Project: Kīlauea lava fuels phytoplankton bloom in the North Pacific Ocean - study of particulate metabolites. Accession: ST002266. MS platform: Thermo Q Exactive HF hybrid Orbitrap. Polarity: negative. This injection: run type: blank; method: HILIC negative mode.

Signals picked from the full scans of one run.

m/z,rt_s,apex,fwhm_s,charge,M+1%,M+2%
106.0399,889,1.1e6,13,-,-,-
95.9832,890,3.2e6,9,-,-,-
136.9392,890,1.2e6,19,-,-,-
61.0007,890,7.9e5,43,-,-,-
96.7135,890,4.6e5,4,-,-,-
140.9765,891,5.2e6,9,-,-,-
174.9368,891,1.2e6,13,-,-,-
216.8968,891,9.2e5,13,-,-,-
81.9520,891,4.0e5,10,-,-,-
214.0806,891,3.3e5,22,-,-,-
96.9589,892,6.9e8,11,1,0,5
97.9583,892,5.6e6,11,-,-,-
330.8424,892,3.4e6,13,-,-,-
314.8649,892,3.1e6,13,1,14,23
195.9266,892,1.7e6,13,-,-,-
236.8837,892,1.3e6,10,-,-,-
97.2052,892,6.0e5,9,-,-,-
332.8383,892,5.4e5,10,-,-,-
194.9271,892,1.1e8,12,1,0,9
79.9562,892,5.0e6,11,-,-,-
176.9164,892,1.8e6,12,-,-,-
337.9067,893,1.5e6,361,-,-,-
232.8745,893,1.4e6,12,-,-,-
254.8945,893,5.3e5,13,-,-,-
61.0019,893,4.2e5,11,-,-,-
216.9092,894,1.3e6,16,-,-,-
96.9413,894,8.8e5,10,-,-,-
114.9352,894,4.3e5,25,-,-,-
115.0754,895,3.8e5,222,-,-,-
60.9919,896,4.6e8,681,1,0,-
152.9168,896,1.5e6,18,-,-,-
118.9410,896,6.0e5,18,-,-,-
259.8398,902,5.9e5,5,-,-,-
196.8849,902,4.3e5,12,-,-,-
60.9831,903,7.6e5,21,-,-,-
61.0169,907,5.2e5,14,-,-,-
61.1146,907,4.0e5,10,-,-,-
106.0400,911,1.8e6,4,-,-,-
83.0240,911,6.6e5,5,-,-,-
109.0396,911,5.9e5,5,-,-,-
61.1147,912,4.2e5,14,-,-,-
60.9672,914,3.5e5,13,-,-,-
88.9869,918,3.3e5,18,-,-,-
74.9926,929,1.1e6,40,-,-,-
106.0400,931,5.8e5,8,-,-,-
107.0353,931,3.7e5,10,-,-,-
60.9831,932,5.9e5,30,-,-,-
60.8700,933,3.8e5,9,-,-,-
61.1146,934,4.4e5,12,-,-,-
106.0400,938,5.1e5,5,-,-,-
74.9926,940,1.1e6,101,-,-,-
61.1147,942,4.4e5,12,-,-,-
60.8695,942,4.3e5,12,-,-,-
60.9830,943,6.7e5,11,-,-,-
61.1145,953,3.3e5,4,-,-,-
234.8722,955,8.5e5,20,-,-,-
239.8714,955,6.9e5,16,-,-,-
160.8920,955,3.3e5,16,-,-,-
240.8709,956,1.6e6,16,-,-,-
238.8701,956,1.0e6,19,-,-,-
237.8713,956,9.7e5,17,-,-,-
242.8731,956,6.3e5,15,-,-,-
236.8706,956,6.1e5,17,-,-,-
162.8928,957,4.8e5,14,-,-,-
61.0169,957,4.3e5,10,-,-,-
61.1146,965,4.2e5,11,-,-,-
61.0007,968,7.7e5,53,-,-,-
194.9055,969,1.3e6,74,-,-,-
61.0169,969,3.5e5,19,-,-,-
106.0400,971,2.7e6,4,-,-,-
107.0352,971,1.1e6,5,-,-,-
83.0239,971,6.6e5,4,-,-,-
109.0397,971,6.3e5,5,-,-,-
132.0558,971,4.2e5,7,-,-,-
61.1147,972,4.9e5,8,-,-,-
132.9834,986,3.5e5,136,-,-,-
106.0400,987,5.7e5,10,-,-,-
60.8701,987,4.0e5,8,-,-,-
61.1146,988,4.2e5,9,-,-,-
61.0020,990,3.7e5,5,-,-,-
60.9831,991,6.8e5,15,-,-,-
60.8694,993,4.6e5,4,-,-,-
106.0400,994,1.2e6,4,-,-,-
107.0353,994,6.4e5,6,-,-,-
132.0558,994,3.5e5,6,-,-,-
106.0400,1004,1.3e6,5,-,-,-
107.0353,1004,6.2e5,3,-,-,-
109.0397,1004,3.6e5,4,-,-,-
61.0006,1007,5.7e5,19,-,-,-
61.0014,1009,4.1e5,5,-,-,-
60.8698,1011,4.2e5,6,-,-,-
61.1147,1012,4.9e5,23,-,-,-
106.0400,1020,7.2e5,9,-,-,-
61.0170,1020,5.0e5,14,-,-,-
137.9397,1021,4.2e5,26,-,-,-
61.1146,1023,4.0e5,7,-,-,-
99.9247,1026,4.6e5,18,-,-,-
117.9277,1027,6.1e5,25,-,-,-
61.1146,1027,4.4e5,8,-,-,-
60.8695,1027,4.3e5,14,-,-,-
116.9275,1028,5.4e6,21,-,-,-
60.9832,1031,7.1e5,11,-,-,-
137.9397,1036,3.3e5,45,-,-,-
74.9926,1039,1.0e6,15,-,-,-
60.8694,1040,4.7e5,9,-,-,-
61.1147,1040,4.7e5,12,-,-,-
109.0397,1040,3.4e5,6,-,-,-
94.9795,1043,1.5e6,120,-,-,-
83.0240,1043,3.3e5,10,-,-,-
115.0754,1046,3.6e5,116,-,-,-
60.9832,1049,6.8e5,18,-,-,-
61.1144,1051,3.4e5,8,-,-,-
106.0400,1055,1.0e6,4,-,-,-
60.8694,1057,3.4e5,6,-,-,-
61.0169,1058,4.5e5,6,-,-,-
106.0400,1062,4.8e5,9,-,-,-
114.9353,1063,4.1e5,170,-,-,-
61.1146,1063,4.1e5,9,-,-,-
60.9831,1067,6.2e5,9,-,-,-
60.8695,1069,4.1e5,13,-,-,-
106.0400,1070,9.1e5,5,-,-,-
93.0335,1071,3.3e5,87,-,-,-
106.0400,1076,8.0e5,4,-,-,-
61.0169,1076,5.2e5,13,-,-,-
60.9830,1083,6.0e5,3,-,-,-
106.0400,1086,6.7e5,4,-,-,-
107.0352,1086,3.3e5,4,-,-,-
60.9831,1089,5.9e5,12,-,-,-
61.1146,1089,4.0e5,9,-,-,-
107.0353,1093,5.0e5,10,-,-,-
61.1145,1095,4.6e5,5,-,-,-
106.0400,1097,5.8e5,7,-,-,-
61.1145,1102,4.6e5,8,-,-,-
148.9611,1107,7.4e5,198,-,-,-
60.9832,1107,6.7e5,11,-,-,-
61.0170,1107,4.4e5,6,-,-,-
106.0400,1111,7.8e5,6,-,-,-
60.8700,1111,4.0e5,7,-,-,-
61.1147,1112,4.8e5,7,-,-,-
61.0011,1113,5.1e5,19,-,-,-
206.9522,1116,4.8e5,176,-,-,-
61.1147,1118,4.2e5,7,-,-,-
114.9352,1118,4.1e5,29,-,-,-
106.0400,1119,1.0e6,4,-,-,-
60.9829,1122,6.1e5,17,-,-,-
60.9830,1123,6.7e5,15,-,-,-
238.8919,1129,1.4e6,11,-,-,-
61.1146,1129,4.6e5,7,-,-,-
60.8694,1129,4.1e5,7,-,-,-
114.9351,1129,3.6e5,4,-,-,-
61.0008,1133,6.4e5,9,-,-,-
107.0353,1133,3.9e5,9,-,-,-
60.9830,1135,6.9e5,8,-,-,-
114.9352,1135,4.0e5,20,-,-,-
60.8699,1139,3.6e5,6,-,-,-
222.9299,1140,5.8e5,363,-,-,-
60.9831,1142,6.0e5,8,-,-,-
94.9795,1144,1.3e6,10,-,-,-
60.9826,1145,5.3e5,5,-,-,-
60.9831,1147,6.2e5,6,-,-,-
145.0511,1148,3.4e5,8,-,-,-
106.0400,1149,1.9e6,4,-,-,-
107.0352,1149,7.8e5,6,-,-,-
83.0240,1149,7.1e5,4,-,-,-
109.0397,1149,6.0e5,5,-,-,-
132.0558,1149,3.5e5,5,-,-,-
61.1146,1150,4.7e5,12,-,-,-
60.8694,1150,4.3e5,8,-,-,-
61.0024,1150,4.2e5,6,-,-,-
190.9183,1151,3.7e5,333,-,-,-
61.1146,1157,5.2e5,9,-,-,-
114.9352,1159,4.2e5,16,-,-,-
61.0169,1160,4.8e5,10,-,-,-
106.0400,1161,3.4e6,4,-,-,-
107.0353,1161,1.3e6,5,-,-,-
109.0397,1161,1.0e6,4,-,-,-
83.0239,1161,8.5e5,4,-,-,-
132.0558,1161,6.2e5,7,-,-,-
91.0291,1161,6.1e5,6,-,-,-
145.0511,1161,5.5e5,5,-,-,-
148.9611,1163,8.0e5,173,1,15,-
61.1146,1164,4.1e5,8,-,-,-
60.8694,1167,4.9e5,25,-,-,-
114.9352,1171,3.7e5,11,-,-,-
61.1145,1174,3.9e5,6,-,-,-
61.0007,1180,7.5e5,52,-,-,-
61.1146,1181,4.2e5,6,-,-,-
60.8701,1182,3.8e5,6,-,-,-
94.9795,1183,1.2e6,23,-,-,-
164.9388,1184,3.7e5,292,-,-,-
61.1146,1185,4.7e5,5,-,-,-
60.8694,1185,4.4e5,5,-,-,-
114.9353,1185,3.7e5,16,-,-,-
60.9831,1189,5.7e5,9,-,-,-
61.1147,1190,4.5e5,17,-,-,-
115.0754,1191,3.4e5,116,-,-,-
74.9927,1194,1.2e6,238,-,-,-
60.8696,1194,4.2e5,16,-,-,-
60.9832,1195,7.8e5,9,-,-,-
107.0353,1195,4.1e5,7,-,-,-
94.9795,1196,1.1e6,5,-,-,-
106.0400,1196,9.9e5,7,-,-,-
109.0397,1196,3.7e5,8,-,-,-
83.0239,1196,3.5e5,9,-,-,-
114.9352,1198,4.6e5,5,-,-,-
123.9011,1198,4.3e5,175,-,-,-
94.9795,1202,1.3e6,45,-,-,-
80.9640,1205,4.7e5,47,-,-,-
114.9352,1206,3.5e5,17,-,-,-
106.0401,1207,9.3e5,8,-,-,-
116.9276,1209,1.1e6,134,-,-,-
61.1146,1212,3.9e5,9,-,-,-
60.8694,1212,3.9e5,4,-,-,-
156.9425,1214,3.4e5,94,-,-,-
106.0400,1218,8.6e5,8,-,-,-
61.0008,1220,6.8e5,19,-,-,-
114.9352,1220,4.1e5,12,-,-,-
61.1147,1223,4.7e5,7,-,-,-
60.9830,1228,6.7e5,43,-,-,-
61.1147,1235,4.4e5,5,-,-,-
60.8694,1238,4.4e5,19,-,-,-
114.9352,1240,4.3e5,13,-,-,-
60.0080,1241,1.2e6,311,-,-,-
80.9640,1242,5.7e5,58,-,-,-
106.0400,1243,4.7e6,4,1,5,-
107.0353,1243,2.0e6,4,-,-,-
109.0397,1243,1.8e6,4,-,-,-
83.0240,1243,1.7e6,4,-,-,-
145.0512,1243,9.6e5,4,-,-,-
91.0291,1243,9.2e5,4,-,-,-
132.0558,1243,8.9e5,4,-,-,-
68.0130,1243,8.9e5,6,-,-,-
148.0509,1243,6.7e5,4,-,-,-
82.0287,1243,6.5e5,6,-,-,-
122.0350,1243,6.5e5,4,-,-,-
136.0508,1243,6.4e5,4,-,-,-
92.0243,1243,6.4e5,4,-,-,-
163.0619,1243,5.1e5,4,-,-,-
107.0240,1243,4.4e5,6,-,-,-
121.0510,1243,4.4e5,5,-,-,-
134.0351,1243,4.4e5,6,-,-,-
81.0447,1243,4.3e5,7,-,-,-
105.0448,1243,3.9e5,5,-,-,-
131.0354,1243,3.9e5,4,-,-,-
118.0401,1243,3.7e5,6,-,-,-
157.0511,1243,3.6e5,6,-,-,-
120.0558,1243,3.6e5,4,-,-,-
159.0669,1243,3.4e5,3,-,-,-
61.1147,1246,4.2e5,7,-,-,-
83.0240,1247,9.3e5,4,-,-,-
114.9352,1247,4.1e5,10,-,-,-
115.0755,1250,3.4e5,59,-,-,-
60.8702,1252,3.8e5,7,-,-,-
106.0400,1253,1.1e6,18,-,-,-
61.1147,1253,3.9e5,7,-,-,-
94.9795,1255,1.2e6,35,-,-,-
107.0353,1257,4.4e5,13,-,-,-
61.1145,1258,3.5e5,4,-,-,-
90.9702,1259,3.5e6,391,-,-,-
61.1146,1264,4.4e5,5,-,-,-
114.9352,1272,3.8e5,19,-,-,-
60.9831,1273,6.7e5,24,-,-,-
60.8694,1274,4.3e5,8,-,-,-
106.0400,1277,1.3e6,11,-,-,-
109.0397,1277,5.5e5,6,-,-,-
83.0240,1277,4.9e5,11,-,-,-
60.9828,1281,6.2e5,7,-,-,-
61.0006,1282,7.1e5,39,-,-,-
114.9352,1282,3.7e5,5,-,-,-
60.9829,1285,4.8e5,6,-,-,-
137.9397,1286,6.4e5,21,-,-,-
94.9796,1289,1.1e6,7,-,-,-
135.9443,1290,1.7e6,22,-,-,-
184.9376,1290,5.2e5,21,-,-,-
114.9353,1291,4.4e5,8,-,-,-
106.0400,1292,2.2e7,3,-,-,-
107.0353,1292,9.4e6,3,-,-,-
91.0291,1292,6.6e6,3,-,-,-
134.0351,1292,4.8e6,5,-,-,-
131.0355,1292,3.0e6,5,-,-,-
145.0512,1292,2.9e6,6,-,-,-
132.0558,1292,2.4e6,6,-,-,-
121.0510,1292,2.3e6,5,-,-,-
81.0447,1292,2.2e6,3,-,-,-
163.0620,1292,2.2e6,5,-,-,-
120.0558,1292,2.2e6,6,-,-,-
175.0620,1292,1.8e6,5,-,-,-
123.0554,1292,1.7e6,5,-,-,-
189.0778,1292,9.7e5,5,-,-,-
171.0671,1292,8.0e5,6,-,-,-
121.0278,1292,4.9e5,7,-,-,-
201.0780,1292,4.6e5,5,-,-,-
